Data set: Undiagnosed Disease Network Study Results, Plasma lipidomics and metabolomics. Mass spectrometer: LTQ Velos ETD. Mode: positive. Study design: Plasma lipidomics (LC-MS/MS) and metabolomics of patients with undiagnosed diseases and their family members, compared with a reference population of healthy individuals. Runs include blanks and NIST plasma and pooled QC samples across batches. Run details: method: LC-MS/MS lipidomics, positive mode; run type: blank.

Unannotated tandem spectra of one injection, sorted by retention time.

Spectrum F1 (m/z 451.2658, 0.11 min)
433.3584, 100
391.1497, 34
353.2440, 22
377.1148, 21
408.2481, 19
363.3402, 18
190.9273, 18
434.1573, 18
407.0509, 17
345.1029, 17
288.1965, 17
389.3881, 16
368.8997, 16
319.2178, 16
387.3616, 15
402.2671, 13
432.3579, 13
378.9699, 12

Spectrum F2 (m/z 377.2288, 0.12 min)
278.8503, 100
296.8644, 91
256.8920, 52
260.8628, 42
340.8311, 34
197.0798, 27
315.8566, 26
288.8827, 26
189.8566, 25
162.8944, 24
164.9276, 24

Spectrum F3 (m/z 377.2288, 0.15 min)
359.4053, 100
358.6952, 98
317.1594, 57
278.9146, 55
349.9907, 44
319.2775, 44
345.1915, 36
247.1116, 30
318.1786, 28
151.1960, 28
271.2477, 28
342.2023, 27
289.1667, 22
303.2489, 22
290.0240, 21
341.3581, 20
195.1436, 18
291.1220, 18

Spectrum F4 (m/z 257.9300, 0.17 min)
240.1419, 100
241.1566, 93
239.1266, 56
213.1665, 25
230.1944, 20
127.9595, 13
215.2644, 13
200.0696, 12
159.1337, 12
212.0889, 12
227.8598, 9
156.1935, 8
168.9772, 8
175.0138, 8
158.0227, 7
160.1142, 7
184.1779, 7
170.0015, 7

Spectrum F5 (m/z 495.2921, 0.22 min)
439.1711, 100
476.9303, 71
435.2691, 40
436.6564, 30
477.8136, 28
474.8936, 21
487.2668, 16
437.2680, 15
395.1743, 12
375.2831, 12
263.1809, 12
396.9816, 10
358.9271, 10
343.3110, 9
289.9956, 9
451.1549, 9
407.1497, 9
459.2141, 9

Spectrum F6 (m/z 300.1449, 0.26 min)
283.1360, 100
282.2557, 36
241.1538, 20
238.9685, 9
258.0917, 6
139.1143, 6
111.1416, 5
157.0331, 5
252.2626, 5
264.2055, 5
149.9195, 5
156.1817, 5
137.0640, 4
226.1149, 4
265.3115, 4
178.9775, 3
140.1776, 3
197.0917, 3

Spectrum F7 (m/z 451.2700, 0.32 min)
433.1195, 100
434.1614, 52
391.0321, 30
410.0385, 24
393.2896, 21
353.1844, 20
415.2580, 19
366.0340, 17
377.2820, 16
419.3206, 15
364.3497, 14
432.2352, 11
259.9603, 9
304.8724, 9
155.0633, 9
351.0949, 9
365.2440, 8
359.2593, 8

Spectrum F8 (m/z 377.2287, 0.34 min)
278.8514, 100
296.8639, 90
260.8625, 31
292.8729, 27
256.8899, 22
215.1556, 22
335.9308, 17
228.0584, 16
297.8228, 16
227.1304, 15
358.7117, 15

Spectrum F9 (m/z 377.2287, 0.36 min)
358.9359, 100
279.0124, 24
345.1136, 19
317.1186, 19
319.1906, 18
292.0369, 18
350.1563, 17
303.3184, 14
333.1234, 14
333.8463, 12
359.9484, 12
369.1606, 11
269.0565, 7
306.9720, 7
97.9482, 6
100.9736, 6
219.2333, 6
292.9711, 6

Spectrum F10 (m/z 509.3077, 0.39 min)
490.9500, 100
175.9481, 51
183.9334, 39
446.8842, 38
235.7409, 36
146.8324, 35
193.9021, 32
230.7586, 32
104.0724, 31
94.0079, 31

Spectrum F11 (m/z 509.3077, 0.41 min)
491.1903, 100
421.3831, 61
449.2321, 53
492.3293, 39
451.2798, 38
374.9860, 33
450.1718, 31
411.0428, 31
262.8801, 29
405.3160, 29
423.9028, 27
465.1266, 27
347.1935, 26
409.1298, 20
435.3101, 20
501.1353, 20
461.1938, 18
403.1977, 18

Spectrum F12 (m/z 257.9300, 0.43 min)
240.1379, 100
241.1795, 63
197.0436, 46
198.2024, 15
176.1295, 11
211.1254, 9
223.1819, 9
212.2307, 9
196.0227, 8
210.0793, 8
153.9169, 7
216.1485, 7
97.0087, 6
181.1309, 6
116.1064, 5
226.2088, 5
209.1714, 5
183.2045, 5

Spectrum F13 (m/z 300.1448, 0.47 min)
283.1978, 100
212.2124, 13
172.0820, 10
240.0677, 10
168.1367, 8
194.1526, 8
114.0895, 8
228.0988, 5
198.0535, 4
272.1924, 4
147.8808, 4
254.2072, 4
237.0677, 3
255.9789, 3
258.8980, 3
253.2457, 3
126.8729, 3
255.1273, 3

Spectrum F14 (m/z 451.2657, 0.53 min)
433.1196, 100
434.1841, 32
391.0761, 30
432.0717, 25
114.9874, 21
414.9077, 17
361.0541, 14
392.1436, 14
263.2136, 14
350.8961, 14
285.2504, 13
123.1598, 13
366.0370, 11
137.0967, 11
367.0769, 10
295.3015, 10
354.0371, 10
359.3412, 9

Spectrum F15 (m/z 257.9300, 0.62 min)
240.1169, 100
241.0883, 96
239.1209, 23
170.0585, 21
229.0526, 12
106.0915, 11
128.0471, 9
230.2564, 9
149.0558, 7
234.9147, 7
110.0049, 7
139.0878, 6
122.0119, 6
228.0531, 6
198.2412, 6
214.1981, 6
159.0341, 5
195.2009, 5

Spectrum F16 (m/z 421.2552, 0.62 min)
322.8167, 100
384.7919, 20
340.8245, 14
402.7969, 11
170.7973, 6
199.1664, 6
180.9264, 5

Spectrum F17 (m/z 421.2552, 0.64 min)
403.2543, 100
360.9698, 34
404.2534, 20
412.4956, 14
127.1181, 14
386.1128, 13
333.3172, 13
363.2684, 12
362.2106, 11
199.0952, 9
323.1678, 9
265.2714, 8
385.3620, 8
341.2080, 7
345.1866, 6
99.0249, 6
123.0455, 5
346.2520, 5

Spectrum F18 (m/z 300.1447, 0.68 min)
282.0544, 100
283.1258, 59
254.1675, 15
243.9652, 14
241.1410, 13
283.9525, 11
200.0736, 11
212.2409, 10
137.0590, 9
214.9398, 8
268.0391, 7
256.1689, 7
238.2381, 6
228.0497, 5
259.0436, 5
253.2316, 5
264.2516, 5
123.0306, 4

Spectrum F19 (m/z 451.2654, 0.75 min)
433.2791, 100
434.1546, 34
391.2803, 27
365.9534, 20
423.3060, 17
393.2302, 17
417.3429, 16
371.2943, 16
267.1561, 15
419.2461, 15
353.0583, 15
253.1075, 14
278.9286, 13
370.3719, 13
183.0270, 12
409.0949, 12
283.2458, 11
349.2683, 11

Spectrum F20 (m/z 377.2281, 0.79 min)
278.8513, 100
296.8634, 98
260.8620, 53
256.8917, 34
340.8256, 22
144.0634, 20
305.8978, 16
202.9904, 15
375.3072, 14
275.9930, 14
105.9276, 12
136.1461, 12

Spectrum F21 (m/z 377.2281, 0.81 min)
359.0474, 100
360.2252, 43
317.0216, 36
319.1615, 22
197.0304, 16
278.9768, 13
165.1919, 12
275.2958, 11
341.1913, 11
317.9192, 10
280.0061, 10
349.7670, 10
345.3152, 9
334.0354, 9
348.9626, 8
248.1767, 7
329.1051, 7
361.9911, 6

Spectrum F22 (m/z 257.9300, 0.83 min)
241.1264, 100
240.2651, 93
221.8820, 9
230.1794, 8
170.0395, 8
188.1559, 7
198.1386, 7
238.9433, 7
209.9939, 7
186.0992, 7
93.0313, 6
217.0371, 6
144.9310, 5
214.1531, 5
85.0653, 5
125.9752, 5
224.1092, 4
156.0299, 4

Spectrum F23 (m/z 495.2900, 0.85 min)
439.2491, 100
437.2627, 56
477.1274, 50
478.2269, 41
436.3058, 28
434.8544, 26
410.4253, 23
307.2700, 20
397.1523, 19
453.4423, 19
398.1263, 16
213.2312, 13
323.1484, 13
405.0963, 13
473.0628, 12
325.3385, 12
433.1010, 11
365.3904, 11

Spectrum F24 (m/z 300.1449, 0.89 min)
283.0842, 100
282.1599, 50
240.0847, 13
265.0736, 13
268.1224, 12
256.0976, 12
240.8968, 10
214.0197, 9
214.9891, 9
230.2738, 8
142.9286, 8
98.1026, 6
211.1032, 6
164.1916, 6
89.9332, 5
156.1324, 5
194.1192, 5
153.0105, 4

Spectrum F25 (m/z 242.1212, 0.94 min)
224.1851, 100
225.2655, 32
206.1257, 26
182.2077, 18
142.1041, 11
166.8610, 9
201.1122, 8
127.9167, 8
197.8694, 8
126.0954, 8
168.0618, 7
127.0873, 7
120.8485, 6
109.1273, 6
166.0738, 6
80.9260, 6
121.9372, 6
208.0856, 6

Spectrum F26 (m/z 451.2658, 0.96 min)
433.2545, 100
434.2910, 47
353.1600, 36
410.1393, 30
375.0912, 30
393.2332, 27
390.8803, 23
347.1042, 22
365.8233, 22
317.0861, 20
451.2687, 20
265.3058, 18
297.3137, 16
237.1962, 15
419.2581, 14
394.1303, 14
269.2057, 14
211.2026, 12

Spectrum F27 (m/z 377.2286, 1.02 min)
359.1031, 100
316.9894, 59
279.1189, 25
303.2207, 18
323.2563, 14
169.1591, 11
350.3221, 11
285.2719, 10
317.8877, 10
360.0435, 10
304.2479, 10
319.1568, 10
341.2132, 9
111.1302, 8
335.2048, 8
313.1193, 8
290.1863, 7
163.1021, 7

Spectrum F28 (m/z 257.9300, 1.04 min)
240.0641, 100
241.1483, 46
147.1944, 9
215.8899, 9
230.0986, 9
170.2021, 9
180.2100, 9
197.0891, 8
211.0463, 6
185.1244, 5
141.1569, 5
151.1378, 5
102.0746, 4
217.0053, 4
212.9216, 4
207.9566, 3
163.2079, 3
201.0746, 3

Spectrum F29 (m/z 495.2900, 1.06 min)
477.2231, 100
439.0865, 89
437.1641, 46
459.2224, 44
375.0645, 39
486.9010, 36
478.0476, 35
333.0388, 31
434.9197, 28
365.1399, 26
417.1838, 25
408.1373, 19
420.9414, 18
335.0476, 17
179.0123, 16
187.1339, 16
281.0420, 15
474.9722, 15

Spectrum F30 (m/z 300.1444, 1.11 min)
282.2510, 100
283.1880, 94
197.2547, 33
240.2027, 30
212.1983, 26
268.2519, 23
242.0968, 18
99.0155, 18
199.1029, 17
177.2102, 16
74.0861, 15
265.0918, 14
202.1897, 13
258.1886, 13
152.0597, 13
240.9645, 12
136.1144, 10
223.1792, 10

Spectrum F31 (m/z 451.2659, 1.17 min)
433.2256, 100
390.8074, 33
366.0182, 19
377.1797, 17
255.2002, 16
407.2931, 16
368.9342, 13
393.2786, 12
429.2112, 12
333.1191, 12
233.2260, 10
97.0890, 10
431.2884, 10
331.0657, 9
434.1976, 9
366.8533, 9
424.0582, 8
318.1909, 7

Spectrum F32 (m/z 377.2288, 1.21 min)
296.8638, 100
278.8517, 92
260.8623, 48
340.8295, 26
316.8183, 21
128.9523, 16
256.8922, 14
164.9311, 11
207.1099, 10
127.1704, 9
156.9009, 8

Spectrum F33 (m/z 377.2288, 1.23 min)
359.0304, 100
316.9245, 26
360.2556, 25
278.9308, 14
317.9841, 12
349.8963, 11
144.1795, 11
319.9138, 11
319.2015, 9
243.2010, 8
368.2440, 8
195.2437, 8
211.0408, 8
143.1807, 7
333.3983, 6
273.0909, 6
345.1830, 5
307.9467, 5

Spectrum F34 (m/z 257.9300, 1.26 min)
240.1441, 100
241.1745, 49
226.0419, 11
223.2351, 11
201.0763, 10
212.1869, 9
239.2215, 8
170.1117, 7
136.9713, 7
127.9932, 6
198.0605, 6
208.1358, 5
213.1143, 5
216.1493, 5
133.9172, 5
156.0342, 5
227.9214, 3
187.9752, 3

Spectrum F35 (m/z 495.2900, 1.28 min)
439.2471, 100
477.1760, 79
437.1616, 56
305.2268, 25
321.3477, 24
432.0704, 23
375.2941, 21
421.2785, 21
478.3044, 21
486.2137, 21
434.3533, 17
397.0288, 15
408.2090, 13
137.0840, 13
389.1626, 12
487.3161, 12
409.8797, 11
454.0221, 10

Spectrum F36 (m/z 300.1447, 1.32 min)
283.1960, 100
282.2363, 65
240.9377, 28
226.1436, 13
110.0180, 10
71.0007, 9
259.2282, 8
256.2887, 8
127.1274, 7
97.0178, 7
114.0528, 7
112.0972, 6
268.2528, 6
212.7752, 6
212.1385, 5
150.0458, 5
230.0538, 5
99.0760, 4

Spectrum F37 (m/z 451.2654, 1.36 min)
433.3887, 100
432.6890, 50
347.2705, 26
391.3223, 22
393.1013, 18
387.9999, 15
363.1608, 14
365.3362, 14
220.0967, 13
291.1036, 13
377.3457, 13
279.3336, 12
366.1541, 12
97.0515, 11
410.0023, 11
416.4147, 11
434.2550, 10
364.0566, 10

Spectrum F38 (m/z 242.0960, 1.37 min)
242.0961, 100
106.0649, 2
201.0692, 1
196.0789, 1

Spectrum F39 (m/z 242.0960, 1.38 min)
224.2074, 100
182.0850, 55
214.1765, 54
225.1547, 39
125.0988, 22
198.9835, 21
140.1784, 17
210.1798, 15
157.9845, 14
201.1211, 13
171.1309, 13
168.9847, 12
155.1522, 11
206.2635, 10
209.1991, 9
166.1962, 9
183.2082, 8
88.0269, 8

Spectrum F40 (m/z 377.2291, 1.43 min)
278.8524, 100
296.8637, 96
260.8629, 51
256.8927, 32
316.8197, 28
340.8246, 18
144.0630, 15
314.8755, 14
261.0439, 12
190.9426, 11
358.8449, 11
137.0562, 11
153.9857, 10
109.0569, 10
372.8964, 9
145.8295, 9
115.0817, 9
156.1688, 9

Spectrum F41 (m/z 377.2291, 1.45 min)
358.8781, 100
316.9106, 36
278.9238, 18
349.9977, 14
359.9997, 13
319.0123, 10
333.1023, 9
293.0244, 8
183.0255, 7
195.0938, 7
277.2182, 7
227.1729, 6
303.0137, 6
289.1642, 6
98.9884, 5
228.0601, 5
211.0572, 5
334.9531, 5

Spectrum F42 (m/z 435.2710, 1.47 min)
417.1317, 100
418.2083, 40
377.1049, 20
423.7851, 18
355.1481, 18
361.2071, 17
332.9794, 16
375.0482, 16
137.0204, 15
230.1349, 14
399.1843, 14
379.3348, 14
337.0853, 14
348.2474, 12
268.1914, 12
359.2325, 11
349.0577, 10
375.8795, 10

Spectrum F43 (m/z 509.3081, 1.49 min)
491.4368, 100
449.0105, 44
379.0663, 30
410.9321, 29
425.0429, 26
451.4027, 24
492.2925, 24
303.1732, 23
473.1433, 20
381.9795, 16
503.8786, 16
357.1757, 16
307.0318, 15
490.7644, 15
362.8117, 14
401.2872, 14
253.1167, 14
319.0409, 13

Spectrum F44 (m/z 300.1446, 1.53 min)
282.9903, 100
282.1240, 71
258.8619, 18
254.2726, 18
265.0622, 17
123.0750, 14
241.0909, 14
264.1731, 14
300.1410, 13
185.1328, 13
268.1501, 12
272.2641, 8
240.1582, 8
258.0829, 7
238.1171, 7
202.9986, 6
130.1292, 5
113.9962, 5

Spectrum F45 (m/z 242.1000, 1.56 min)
242.0961, 100
106.0646, 1
201.0692, 1

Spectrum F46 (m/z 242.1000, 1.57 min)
182.1261, 100
224.2136, 93
225.1027, 87
223.1169, 73
207.1603, 56
167.8371, 48
200.0554, 39
168.9038, 39
197.9872, 38
172.1586, 36
164.9640, 29
181.0116, 29
183.1375, 27
196.0869, 25
123.1503, 24
121.0310, 21
225.7445, 21
135.0716, 17

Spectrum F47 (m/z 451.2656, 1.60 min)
433.2204, 100
434.1264, 52
390.7854, 42
366.1271, 34
393.2185, 28
375.1225, 26
285.2233, 22
345.0434, 20
432.3383, 16
281.0991, 14
283.7811, 13
164.8729, 13
363.1972, 12
266.1458, 12
442.2096, 11
343.3495, 11
410.1050, 11
379.0564, 11

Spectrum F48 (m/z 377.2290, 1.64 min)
296.8643, 100
278.8524, 88
260.8631, 50
340.8268, 28
316.8181, 23
256.8932, 18
334.8315, 15
144.0635, 13
292.8749, 12
358.8423, 12
195.8266, 11
169.9748, 10
163.1173, 10
278.8835, 10
298.3221, 10
155.0717, 9
330.2118, 9
291.8195, 9

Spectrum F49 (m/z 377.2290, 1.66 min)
359.0270, 100
317.0021, 81
360.1017, 35
278.9109, 25
335.3873, 14
368.7338, 14
123.1228, 13
319.1586, 12
271.1286, 11
318.0999, 10
369.6535, 10
110.1373, 10
229.0365, 7
279.8503, 7
179.2033, 7
253.1364, 7
175.1396, 6
304.8655, 6

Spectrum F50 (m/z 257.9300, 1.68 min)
241.0786, 100
240.1859, 56
239.1456, 47
211.0492, 12
156.0690, 11
255.0345, 11
212.1784, 11
226.1069, 11
198.1602, 10
169.1086, 9
100.1202, 9
132.9886, 8
197.1837, 7
171.1843, 7
220.1989, 6
163.1173, 6
215.2554, 6
193.0368, 5

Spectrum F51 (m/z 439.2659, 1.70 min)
421.0851, 100
379.1878, 23
383.2104, 23
354.0137, 20
381.2382, 19
382.2014, 16
355.0900, 16
357.0741, 14
431.3369, 14
422.0097, 11
410.4500, 10
379.9125, 10
363.2462, 9
252.1548, 9
377.2711, 8
319.2184, 7
325.0530, 7
322.3210, 7

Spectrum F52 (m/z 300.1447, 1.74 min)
283.0776, 100
282.2826, 81
258.1528, 29
168.1339, 26
265.1714, 24
241.8878, 21
240.9425, 18
199.9912, 18
213.1308, 14
223.0576, 11
116.9712, 10
239.8805, 9
204.2127, 9
222.1125, 9
280.0097, 9
150.0737, 9
211.0171, 9
242.9959, 8

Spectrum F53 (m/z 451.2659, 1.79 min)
433.2253, 100
392.9741, 27
404.8707, 25
365.8398, 25
353.0657, 23
391.1701, 22
377.2621, 16
123.0547, 11
383.2346, 11
363.1154, 10
179.0559, 10
368.9314, 10
415.5047, 10
347.2654, 9
382.1144, 9
434.2301, 9
235.0287, 8
419.1509, 7

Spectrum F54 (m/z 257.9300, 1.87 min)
241.1340, 100
240.1158, 90
239.1497, 24
223.1938, 23
171.1103, 21
213.0988, 19
198.0541, 18
224.0345, 16
170.1012, 10
183.1078, 10
94.0327, 9
169.1079, 8
172.1424, 8
201.9427, 8
196.1356, 7
161.0072, 7
221.0784, 7
197.1143, 7

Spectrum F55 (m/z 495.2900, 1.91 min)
435.1151, 100
476.9058, 78
437.2755, 56
451.4309, 55
463.2335, 54
458.8064, 48
397.1569, 47
439.2762, 47
405.1318, 42
421.1997, 42
375.3526, 33
388.6995, 29
478.2812, 23
166.8698, 23
419.2416, 22
348.0880, 22
440.9512, 21
407.2717, 19

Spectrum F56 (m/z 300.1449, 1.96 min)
283.2363, 100
282.3306, 55
168.0511, 20
256.2962, 16
100.1312, 10
268.1862, 10
241.0403, 10
242.2421, 8
153.0211, 8
126.9465, 8
240.2798, 8
142.0148, 6
214.8828, 6
124.1401, 6
254.2045, 6
211.2285, 6
170.9136, 5
160.9760, 5

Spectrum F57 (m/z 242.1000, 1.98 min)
242.0962, 100
106.0646, 1
201.0690, 1

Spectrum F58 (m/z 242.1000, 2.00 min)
224.0085, 100
225.1143, 51
182.0569, 21
164.1656, 20
200.1553, 15
158.0236, 12
184.0330, 11
181.1552, 9
196.1230, 9
112.0758, 8
208.2301, 8
183.2066, 7
167.8696, 6
170.0864, 6
213.1287, 6
209.1545, 6
172.2093, 6
113.0002, 5

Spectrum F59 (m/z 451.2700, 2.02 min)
433.2121, 100
391.1068, 55
393.2190, 48
365.8978, 35
434.2067, 33
353.1469, 32
415.2236, 31
419.2550, 19
432.5323, 16
387.9343, 14
416.3441, 12
391.9406, 12
123.0137, 12
178.0585, 11
209.1792, 11
278.1210, 11
211.1302, 10
137.0946, 10

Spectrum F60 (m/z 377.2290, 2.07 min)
278.8511, 100
296.8636, 99
260.8619, 86
256.8920, 43
316.8166, 41
340.8273, 37
278.8804, 27
274.8951, 27
316.9025, 23
314.8750, 20
261.0439, 18
175.9057, 17
329.1873, 16
320.8179, 16
161.0082, 16
308.3282, 16
338.7210, 15
130.9847, 15

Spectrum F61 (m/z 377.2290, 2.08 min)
358.9629, 100
316.9589, 30
225.9775, 12
250.9619, 11
333.2035, 10
139.0468, 10
119.1531, 9
353.9225, 8
349.3383, 8
240.2428, 7
278.8184, 7
314.1976, 7
368.9350, 6
291.1611, 6
263.1872, 6
335.2425, 6
341.2890, 6
194.8980, 5

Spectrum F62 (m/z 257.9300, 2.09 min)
257.9326, 100
98.9752, 80
142.1586, 31
156.1755, 30
214.9523, 27
186.0586, 25

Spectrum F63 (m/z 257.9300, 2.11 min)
240.2366, 100
241.1782, 64
213.9072, 17
197.9860, 16
211.8947, 16
168.0875, 15
181.0831, 13
214.9058, 12
230.2884, 11
216.9550, 10
139.1078, 9
142.1827, 8
222.8899, 7
199.1776, 7
110.9160, 6
225.1266, 6
166.1646, 6
216.1112, 6

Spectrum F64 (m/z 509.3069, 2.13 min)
491.3444, 100
465.0558, 53
411.2377, 48
492.3237, 31
389.0956, 28
323.0248, 21
435.2789, 18
451.2470, 17
423.9799, 14
305.2630, 13
420.1595, 13
261.1775, 13
493.9505, 12
493.2156, 11
154.9892, 11
405.1785, 11
419.4061, 11
463.2352, 10

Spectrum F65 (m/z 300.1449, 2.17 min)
282.2035, 100
283.1830, 80
242.1961, 39
254.2800, 28
236.2292, 19
212.0833, 18
221.2750, 15
256.1242, 14
183.2096, 13
259.1816, 13
283.7869, 12
121.1247, 12
184.1368, 10
141.9685, 10
153.8655, 10
228.0985, 9
240.1411, 8
201.2419, 8

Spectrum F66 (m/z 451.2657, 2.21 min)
433.1567, 100
393.0238, 26
391.1968, 22
434.1010, 21
415.3098, 16
419.3967, 13
353.0767, 12
443.3060, 12
334.1826, 11
197.0453, 10
123.0033, 10
211.0084, 9
353.9593, 9
363.2785, 9
374.1269, 8
394.2863, 7
181.1762, 7
410.7885, 6

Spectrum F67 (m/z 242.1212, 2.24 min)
224.0721, 100
225.1004, 53
196.1098, 43
214.2363, 35
182.1138, 28
199.0775, 17
168.0869, 15
129.1236, 15
154.0194, 14
157.0045, 13
88.0893, 12
124.1182, 12
210.2243, 10
142.0345, 10
127.9851, 10
183.0894, 10
139.0232, 9
198.1671, 9

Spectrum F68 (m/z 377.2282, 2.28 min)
278.8515, 100
296.8641, 44
198.8959, 36
144.0629, 36
279.9774, 22
260.8500, 20
142.9384, 12
261.0459, 7
164.9169, 7
140.1655, 6
369.0325, 6
262.9495, 6
100.1326, 5
91.1081, 5

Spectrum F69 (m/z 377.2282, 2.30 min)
358.9985, 100
360.1319, 20
278.8763, 16
289.2308, 12
350.0256, 11
197.2020, 11
293.0512, 11
177.2077, 10
317.8049, 9
319.2619, 9
368.7690, 7
345.2148, 6
100.9670, 6
341.2550, 5
259.2316, 5
285.2838, 5
335.1617, 5
125.0589, 5

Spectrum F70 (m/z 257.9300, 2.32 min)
240.2339, 100
241.0446, 81
198.1526, 19
199.0186, 13
174.0735, 10
170.0946, 9
222.2062, 8
169.0988, 7
101.9870, 7
172.1439, 7
181.2262, 7
156.1310, 7
212.9174, 6
184.1861, 6
223.2329, 6
215.1393, 6
122.0588, 6
119.0193, 5

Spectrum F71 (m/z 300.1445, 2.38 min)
283.2484, 100
282.2646, 80
239.1962, 34
254.2769, 21
268.2111, 12
272.2562, 11
258.1098, 10
240.1674, 9
162.0324, 9
156.8302, 8
213.2072, 7
230.0905, 7
255.0970, 6
226.0884, 6
170.8668, 6
197.1134, 6
265.2082, 5
170.2082, 5

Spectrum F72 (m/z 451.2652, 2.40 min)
433.0800, 100
405.2127, 18
391.2083, 17
409.1609, 14
410.1971, 14
433.9099, 12
283.1385, 10
418.9596, 10
377.1734, 9
443.2770, 9
359.0915, 9
379.0655, 8
371.0041, 8
423.1368, 8
393.1496, 7
429.6512, 7
295.0775, 6
290.9926, 6

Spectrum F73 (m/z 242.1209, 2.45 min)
224.2379, 100
225.2689, 40
196.2135, 24
210.0538, 15
123.1107, 13
111.1500, 13
198.1358, 12
207.0570, 11
200.0323, 11
154.9831, 8
141.1642, 7
142.1064, 7
183.1574, 7
200.8762, 6
223.1629, 5
189.0861, 4
116.0916, 4
206.2155, 4

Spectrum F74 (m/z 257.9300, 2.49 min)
257.9329, 100
98.9753, 62
142.1589, 51
214.9542, 25
156.1745, 17
186.0573, 16
